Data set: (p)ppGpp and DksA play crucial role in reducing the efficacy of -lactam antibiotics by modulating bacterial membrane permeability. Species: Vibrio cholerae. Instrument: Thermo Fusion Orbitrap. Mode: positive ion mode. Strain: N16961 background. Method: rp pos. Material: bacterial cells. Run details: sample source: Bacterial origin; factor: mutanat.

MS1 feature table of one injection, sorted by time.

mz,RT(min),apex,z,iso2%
464.131,3.59,4.6e3,-,-
104.071,3.59,3.9e3,-,-
183.101,3.62,8.5e3,-,-
455.407,3.62,7.4e3,-,-
129.054,3.62,6.6e3,-,-
93.013,3.62,5.1e3,-,-
394.347,3.62,5.0e3,-,-
520.139,3.62,4.8e3,-,-
276.108,3.62,4.6e3,-,-
142.131,3.62,3.5e3,-,-
165.091,3.65,3.3e4,-,-
680.110,3.65,1.6e4,1,-
666.283,3.65,1.6e4,-,-
151.097,3.65,9.2e3,-,-
654.096,3.65,8.2e3,-,-
86.060,3.65,7.1e3,-,-
375.102,3.65,7.0e3,-,-
702.092,3.65,6.4e3,-,-
280.994,3.65,6.1e3,-,-
267.232,3.65,5.9e3,-,-
177.007,3.65,5.4e3,-,-
251.237,3.65,4.7e3,-,-
163.039,3.65,4.4e3,-,-
453.214,3.67,2.2e4,-,-
476.097,3.67,2.0e4,-,-
304.150,3.67,1.7e4,-,-
535.188,3.67,1.6e4,-,-
317.182,3.67,1.2e4,-,-
178.964,3.67,8.2e3,-,-
256.079,3.67,7.0e3,-,-
161.096,3.67,6.3e3,-,-
161.117,3.67,6.2e3,-,-
102.128,3.67,6.2e3,-,-
348.160,3.67,6.0e3,-,-
442.301,3.67,5.4e3,-,-
193.122,3.67,5.1e3,-,-
173.079,3.67,5.1e3,-,-
241.954,3.67,4.8e3,-,-
193.143,3.70,2.8e4,-,-
198.985,3.70,2.1e4,-,-
